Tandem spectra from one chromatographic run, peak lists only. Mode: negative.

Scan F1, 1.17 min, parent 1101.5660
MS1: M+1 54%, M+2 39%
mass/charge:
531.3007 1101.5663 96.9589
Height:
999 46 27

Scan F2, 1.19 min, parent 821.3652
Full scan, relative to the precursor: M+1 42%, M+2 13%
mass/charge:
531.3005 267.0746 821.3605 112.9849 96.9591 135.0305 532.3029 68.9948 60.9219 553.2828 701.6803 526.7119 164.1019
Height:
999 112 88 68 62 56 40 38 34 33 25 22 20

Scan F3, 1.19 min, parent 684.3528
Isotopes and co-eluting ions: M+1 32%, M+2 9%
mass/charge:
531.3005 532.3021 684.3546 96.9590 60.9223 112.9848 553.2829
Height:
999 138 64 61 37 28 24

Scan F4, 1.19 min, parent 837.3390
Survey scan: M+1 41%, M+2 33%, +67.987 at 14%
mass/charge:
531.3005 267.0743 135.0309 532.3035 96.9591 112.9847 68.9948 301.7034 837.3333 60.9214 701.7582 479.2885 213.7526 626.4460
Height:
999 204 104 79 76 60 52 47 35 32 28 26 21 21

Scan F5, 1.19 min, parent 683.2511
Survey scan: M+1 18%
mass/charge:
531.3006 112.9848 454.0373 68.9946 569.2540 599.2854 96.9588 301.7109 453.0302 60.9202 213.0136 57.0334 124.0064 267.0732 60.9173 134.9147 141.0558
Height:
999 142 89 72 63 48 46 44 39 38 37 32 28 23 22 22 20

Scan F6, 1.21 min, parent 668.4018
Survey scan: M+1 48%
mass/charge:
668.4017 532.3029 200.1408 469.2786 183.1132 285.1574 257.1619 98.0236 239.1512 112.9848 456.2823 210.1244 243.1450 129.1024 252.2083 129.0664 399.2617 228.1357 88.0393 323.2461 186.1246 73.0396
Height:
999 678 662 632 570 467 464 391 360 269 262 234 225 223 204 195 184 173 155 154 149 134

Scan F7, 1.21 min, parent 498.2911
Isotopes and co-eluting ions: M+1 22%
mass/charge:
498.2900 96.9590 124.0064 130.0859
Height:
999 11 7 6

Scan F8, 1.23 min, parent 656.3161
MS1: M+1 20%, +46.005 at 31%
mass/charge:
531.3011 215.4172 215.3916 112.9846 60.8146 116.6490 82.4434
Height:
999 604 121 118 100 58 52

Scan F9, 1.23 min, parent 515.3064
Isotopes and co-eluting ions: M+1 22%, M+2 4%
mass/charge:
515.3054 96.9592 215.2691 503.9402
Height:
999 61 46 5

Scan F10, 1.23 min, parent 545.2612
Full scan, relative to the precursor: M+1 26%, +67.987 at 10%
mass/charge:
112.9848 68.9948 215.9312 96.9593 215.9575 87.0080
Height:
999 497 137 105 60 22

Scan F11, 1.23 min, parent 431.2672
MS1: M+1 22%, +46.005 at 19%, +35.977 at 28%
mass/charge:
188.1191 232.1093 249.1359 154.1231 134.0352 131.0482 215.9388 106.0402 87.0079 164.0459 387.2764 154.0619 120.0557 231.0749 169.0983 67.0292 205.1456 431.2714 57.0336 198.1499 113.0599 180.1392
Height:
999 668 231 212 206 164 106 93 84 81 71 65 62 62 59 52 50 48 48 46 46 45

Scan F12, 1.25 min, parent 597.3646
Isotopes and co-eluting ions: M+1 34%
mass/charge:
356.1941 597.3634 144.0775 228.1361 87.0554 210.1242 243.1468 140.0711 109.0398 529.2843 314.1842 225.1358 225.1618 186.1244 252.2077 513.2913 129.0664 112.9850 68.9948 385.2473 208.1341 328.2243
Height:
999 762 585 352 340 292 281 262 261 233 230 227 220 216 209 193 186 125 105 104 104 101

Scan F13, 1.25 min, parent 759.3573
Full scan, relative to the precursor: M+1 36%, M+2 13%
mass/charge:
112.9847 68.9947
Height:
999 528

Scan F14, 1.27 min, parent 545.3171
mass/charge:
112.9847 545.3174 68.9947 96.9591 60.9233 87.0078
Height:
999 706 537 53 44 27

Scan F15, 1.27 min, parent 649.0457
mass/charge:
649.0447 435.0233 112.9849 191.9738 386.0207 68.9946 353.0230 213.0147 629.0383 580.0502 347.0126 275.0233 367.0206 387.0262 176.0720 385.0166 256.0060 57.0335 89.0235 175.0502 97.0653 481.0047
Height:
999 208 61 50 42 42 36 31 26 24 20 18 17 15 15 15 14 13 13 12 12 11

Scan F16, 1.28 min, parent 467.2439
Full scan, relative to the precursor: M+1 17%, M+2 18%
mass/charge:
232.1095 188.1192 431.2665 249.1362 387.2767 134.0352 164.0458 154.1227 57.0336 97.0648 461.0785 131.0488 51.9740 59.0127 99.0441 124.0063 105.9225 169.0984 351.2288 121.0286 113.0598
Height:
999 844 600 411 201 160 153 142 105 105 100 92 84 84 83 82 82 81 81 77 73

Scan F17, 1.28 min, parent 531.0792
mass/charge:
96.9593 215.3239
Height:
999 907

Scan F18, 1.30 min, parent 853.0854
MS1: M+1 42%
mass/charge:
853.0888 112.9848 213.0146 531.2997 68.9947 532.3066 165.8192 612.2803 131.0800 249.2410 102.9147
Height:
999 293 229 216 103 78 74 74 67 65 64

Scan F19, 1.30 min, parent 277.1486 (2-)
mass/charge:
277.1489 79.9564 146.0817 187.0417 157.0307 124.0066 217.1195 115.0200 80.9641 213.1862 217.0526 89.0234 130.0326 218.9760 64.9693 71.0493 70.0289 147.0595 99.0807
Height:
999 759 219 128 89 86 59 51 46 41 40 38 25 21 18 18 17 16 15

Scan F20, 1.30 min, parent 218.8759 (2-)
mass/charge:
174.9895 133.0649 191.0713 88.0393 87.0076 198.9995 173.0608 178.9920 146.0815 175.0371 60.5716 89.0234 190.9891 198.9813 145.0606 107.0498 151.0261 57.0337 59.3611 162.0670 157.5641 229.8466
Height:
999 864 626 493 444 425 417 376 359 354 275 269 239 205 184 181 175 170 164 150 148 145

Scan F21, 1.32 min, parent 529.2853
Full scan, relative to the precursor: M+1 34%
mass/charge:
529.2838 96.9592 112.9850 57.0335 64.0369 87.0078
Height:
999 138 12 12 9 7

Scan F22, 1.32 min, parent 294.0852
mass/charge:
234.0634 178.0367 294.0847 206.0683 59.0128 192.0387 164.0462 207.0394 216.0525 150.0415 189.0420 191.0579 217.0372 96.9590 136.0150
Height:
999 347 284 235 159 61 54 52 52 49 46 36 31 26 26

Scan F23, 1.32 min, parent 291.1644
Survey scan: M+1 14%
mass/charge:
291.1644 79.9564 146.0816 80.9642 227.2016 113.0964 215.1602 215.1339 64.9694 129.0918
Height:
999 805 56 52 40 33 32 19 18 17

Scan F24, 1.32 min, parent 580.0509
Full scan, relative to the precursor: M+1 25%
mass/charge:
580.0502 367.0356 559.0382 491.0435 560.0424 60.9231 471.0276 112.9851 57.0335 432.0208 128.8797 161.2072
Height:
999 103 21 17 16 15 9 8 8 7 6 6

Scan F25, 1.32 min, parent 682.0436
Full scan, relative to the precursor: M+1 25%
mass/charge:
453.0337 682.0432 213.0142 143.0106 650.0479 60.9202 112.9843 239.0110 92.9949 229.0094 403.0404 68.9944 536.2379 582.2642 65.0974 58.9684
Height:
999 450 389 190 125 95 70 64 51 51 45 37 35 34 33 32

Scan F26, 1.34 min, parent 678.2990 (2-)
mass/charge:
531.3004 215.0095 60.9265 678.2925 215.0351 515.3114 124.0064 301.6537 96.9593 581.3531 218.3518 406.0216 267.0749 575.4261 212.8696 71.3373 132.3413 137.4422
Height:
999 561 122 93 76 73 71 59 53 45 45 42 40 40 40 36 36 34

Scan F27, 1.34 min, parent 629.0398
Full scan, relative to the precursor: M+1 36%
mass/charge:
629.0397 609.0328 112.9844 481.0098 501.0179 170.1936
Height:
999 34 23 15 15 13

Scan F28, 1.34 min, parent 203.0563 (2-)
mass/charge:
99.0079 159.0422 203.0561 71.0129 171.0295 87.0078 113.0236 116.0498 129.0187 75.0078 95.0130 155.0345 73.0285 85.0285 140.0108 145.0500 109.0287 127.0392 74.0237 87.0441 153.0188 126.0318
Height:
999 333 270 136 92 89 89 80 80 74 71 71 70 70 55 49 44 39 38 36 34 31

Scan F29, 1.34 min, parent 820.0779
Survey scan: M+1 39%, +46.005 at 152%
mass/charge:
820.0776 301.7029 112.9849 701.3049 60.9218 558.5743 531.2994 729.2194 205.1965
Height:
999 351 175 166 150 127 120 107 104

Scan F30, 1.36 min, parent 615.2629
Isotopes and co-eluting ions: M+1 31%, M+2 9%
mass/charge:
531.3007 60.9269 96.9590 112.9842
Height:
999 35 34 23

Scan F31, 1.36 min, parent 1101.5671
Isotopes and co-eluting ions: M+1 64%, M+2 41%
mass/charge:
531.3007 218.9909 1101.5691 96.9593 218.9652 339.8365 372.3645
Height:
999 67 53 47 45 22 22

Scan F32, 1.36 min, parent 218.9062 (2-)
mass/charge:
174.9902 133.0655 191.0716 198.9999 88.0394 173.0611 178.9928 190.9892 198.9811 175.0381 87.0083 60.9270 146.0816 62.9993 50.2489 60.9241 170.9881 175.0777 222.2358
Height:
999 919 629 624 536 477 428 359 329 306 278 262 252 214 197 190 186 178 172

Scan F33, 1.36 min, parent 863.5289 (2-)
mass/charge:
215.5926 215.5661 435.0208 424.6925 355.7307 307.3967 122.3230 210.8183 324.9106
Height:
999 488 257 143 140 135 132 127 126

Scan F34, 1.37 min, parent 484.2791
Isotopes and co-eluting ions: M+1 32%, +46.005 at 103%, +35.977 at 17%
mass/charge:
285.1576 129.0661 243.1468 183.1137 172.1093 484.2817 73.0399 208.1095 225.1355 87.0554 71.0129 166.0876 196.1455 140.0713 87.0081 115.0205 58.0289 330.6827 240.1366 336.0223 119.8796 65.0581
Height:
999 518 386 274 231 221 179 131 96 88 88 83 83 71 67 67 64 58 57 56 53 53

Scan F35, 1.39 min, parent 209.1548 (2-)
mass/charge:
209.1547 165.0553 78.9580 183.1745 108.0205 153.0319 188.9971 92.9949 165.0914 161.0014 60.9219 165.1287 142.9915 165.1649 201.1861 60.9248 57.0337 180.9911 186.9052 191.1071
Height:
999 41 33 31 22 15 15 10 10 10 8 7 7 7 7 6 6 5 5 5

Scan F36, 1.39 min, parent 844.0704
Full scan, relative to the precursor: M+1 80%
mass/charge:
60.9217 702.2661 60.9186 301.7771
Height:
999 912 858 540

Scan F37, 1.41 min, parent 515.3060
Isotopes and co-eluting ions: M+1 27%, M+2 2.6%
mass/charge:
515.3056 96.9592 60.9252 301.7044 419.2202 149.0345 140.0196
Height:
999 116 17 16 8 7 7

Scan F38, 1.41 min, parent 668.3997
mass/charge:
60.9233 668.4032 257.1634 186.1235 98.0237 130.0865 248.1887 149.8904
Height:
999 553 495 415 408 373 369 327

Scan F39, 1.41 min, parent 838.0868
mass/charge:
215.1388 838.0843 532.3080 531.2958 112.9849 398.7375 123.1668 161.9344 90.1200
Height:
999 274 132 91 89 71 66 63 62

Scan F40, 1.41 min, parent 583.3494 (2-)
mass/charge:
583.3461 215.8369 215.8104 285.1566 515.3022 130.0866 60.7556 243.1468 270.2206 301.7025 87.0077 279.1799 250.3919 113.0591 396.1793 65.4851 105.3239 125.4888 56.3002
Height:
999 644 515 440 421 332 268 260 185 154 129 116 112 107 100 100 99 99 98

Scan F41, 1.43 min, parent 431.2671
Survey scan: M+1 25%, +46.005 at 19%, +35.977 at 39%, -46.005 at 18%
mass/charge:
188.1191 232.1091 231.0754 249.1355 199.0373 154.1232 134.0354 173.0580 131.0483 411.0037 431.2677 164.0461 106.0400 87.0077 154.0612 387.2771 120.0559 169.0981 67.0291 187.0963 78.9580 205.1459
Height:
999 749 377 273 268 240 214 194 171 143 102 99 97 95 74 65 65 59 54 54 52 51

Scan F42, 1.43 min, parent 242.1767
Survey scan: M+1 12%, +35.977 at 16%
mass/charge:
242.1763 225.1496 181.1594 224.1648 198.1866 78.9578 168.0426 110.0240
Height:
999 480 294 62 22 20 16 12

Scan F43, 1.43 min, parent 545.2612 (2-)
mass/charge:
112.9847 68.9947 216.4701 216.4430 96.9594 60.6944 179.0704 177.0565 62.2618 92.1267 108.1739
Height:
999 424 285 264 117 116 91 71 67 65 61

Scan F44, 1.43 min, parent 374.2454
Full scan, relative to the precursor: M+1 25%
mass/charge:
374.2457 301.7016 169.0054 232.1073 245.2846 54.0498 164.0722 127.8933 124.0073
Height:
999 19 13 11 11 10 10 10 10

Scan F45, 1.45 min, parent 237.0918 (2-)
mass/charge:
237.0916 79.9564 216.9893 106.9799 193.0652 207.0810 80.9640
Height:
999 112 14 14 8 8 6

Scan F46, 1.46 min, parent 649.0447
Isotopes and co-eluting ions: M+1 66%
mass/charge:
649.0456 435.0228 218.1916 213.0140 580.0536 191.9745 387.0241 521.0237 347.0102 386.0219 629.0347 435.0849 367.0172 112.9844 436.0293 434.0248 562.8084 353.0230 602.4618 68.9947 528.2537 557.0985
Height:
999 215 50 41 28 24 24 21 21 19 19 18 15 15 14 12 12 11 11 11 11 10

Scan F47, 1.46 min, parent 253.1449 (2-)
mass/charge:
209.1546 253.1454 215.9201 209.1912 232.9836 60.7433
Height:
999 101 92 38 24 23

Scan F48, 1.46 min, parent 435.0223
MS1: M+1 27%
mass/charge:
435.0234 415.0204 327.0069 347.0102 395.0075 60.9252 152.9949 60.9223 367.0214
Height:
999 26 26 24 11 11 9 6 5

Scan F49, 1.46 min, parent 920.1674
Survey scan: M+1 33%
mass/charge:
702.7631 920.1571 217.8546 78.9653 65.9026 276.6916
Height:
999 623 544 540 538 463

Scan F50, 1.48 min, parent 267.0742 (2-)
mass/charge:
135.0305 267.0740
Height:
999 416

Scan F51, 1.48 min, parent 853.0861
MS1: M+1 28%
mass/charge:
853.0885 218.9712 213.0141 648.5073 576.7224 847.6529 61.0749
Height:
999 321 208 99 98 98 84

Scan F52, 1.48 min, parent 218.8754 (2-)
mass/charge:
174.9899 198.9998 178.9928 198.9822 170.9880 190.9913 175.0375 60.6167 133.0652 162.1048 145.0769 231.4315 135.0243 177.0926 111.3032 62.1798 98.6018 75.5074 141.7399 106.8798 148.1111
Height:
999 794 583 453 341 333 301 295 251 247 192 177 174 168 168 167 156 147 145 141 136

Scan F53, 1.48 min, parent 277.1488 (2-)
mass/charge:
277.1483 79.9564 80.9643 213.1864 217.7380 256.9843 146.0812 228.9884 113.0960 64.9691 124.0062 99.0807
Height:
999 828 51 41 34 30 29 23 21 19 17 17

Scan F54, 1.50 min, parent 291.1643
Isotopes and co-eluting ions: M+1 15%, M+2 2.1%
mass/charge:
291.1642 79.9564 80.9642 215.1585 113.0962 227.2017 129.0910 215.1320
Height:
999 713 53 37 32 30 15 15

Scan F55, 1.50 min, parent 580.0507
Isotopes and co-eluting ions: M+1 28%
mass/charge:
580.0501 367.0355 560.0437 60.9233 491.0446 559.0374 347.2645 471.0258 301.7069 540.0419 577.1957 96.9589 64.0590 232.1776 76.9348
Height:
999 93 21 18 17 16 10 10 10 8 7 6 6 6 6

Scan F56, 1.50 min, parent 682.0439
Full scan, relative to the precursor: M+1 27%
mass/charge:
453.0338 682.0433 213.0145 143.0108 650.0527 229.0103 239.0101 488.2748 92.9950 559.4686 387.0237 73.9138
Height:
999 480 403 230 92 66 46 39 38 36 32 31

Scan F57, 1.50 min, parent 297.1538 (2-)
mass/charge:
297.1532 215.7439 183.0121 197.0270 276.9902 198.0348 253.2181 279.1972 256.9842 60.7657 228.9898 184.0191 57.0335 209.8943 232.9341 253.1859 83.0486 73.6830 56.2770 237.9184
Height:
999 84 43 40 26 25 22 21 21 15 12 12 11 8 8 8 8 7 7 7

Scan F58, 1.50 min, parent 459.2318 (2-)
mass/charge:
459.2298 245.0910 191.1074 215.7353 301.6600 60.7643 78.9579 156.3191 293.6227 209.7240 81.5086 147.2193 118.7382
Height:
999 611 404 273 49 37 28 26 25 25 24 23 21

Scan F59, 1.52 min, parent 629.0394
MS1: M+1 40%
mass/charge:
629.0396 60.9253 609.0359 416.0256 501.0120 205.1930 255.0072 263.3289 229.9593
Height:
999 23 18 17 15 11 11 10 9

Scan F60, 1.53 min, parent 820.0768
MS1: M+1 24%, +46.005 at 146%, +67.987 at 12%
mass/charge:
820.0793 219.0816 462.0545 83.9764 300.2355 67.0058
Height:
999 559 114 108 106 101

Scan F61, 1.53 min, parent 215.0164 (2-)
mass/charge:
215.0141 194.9878 166.9923 153.1277 197.1186 128.9951 171.1024 60.7398 195.0061 175.0011 159.0417 264.6084 201.9286 124.4120 52.3650 243.4920
Height:
999 979 568 369 369 298 298 291 249 217 182 143 140 133 132 131

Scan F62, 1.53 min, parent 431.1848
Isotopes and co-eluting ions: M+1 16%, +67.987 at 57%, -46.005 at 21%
mass/charge:
231.0752 199.0371 219.0833 411.0070 173.0584 78.9581 188.1191 390.9934 412.0105 232.1102 152.9949 355.1673 403.1886 103.9223 249.1371 163.9756 76.9363
Height:
999 732 455 439 421 316 303 254 177 158 149 110 110 101 99 90 85

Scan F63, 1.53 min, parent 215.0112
mass/charge:
194.9871 215.0136 166.9925 128.9952 197.1180 195.0064 153.1277 171.1020 159.0417 87.0078 116.9950 171.1394
Height:
999 758 629 416 295 294 257 211 190 176 175 143

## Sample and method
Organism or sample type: Danio rerio
MS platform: Thermo Q Exactive HF-X Orbitrap
Material: muscle
Genotype: tango2 mutant
Time: 4 weeks
Method: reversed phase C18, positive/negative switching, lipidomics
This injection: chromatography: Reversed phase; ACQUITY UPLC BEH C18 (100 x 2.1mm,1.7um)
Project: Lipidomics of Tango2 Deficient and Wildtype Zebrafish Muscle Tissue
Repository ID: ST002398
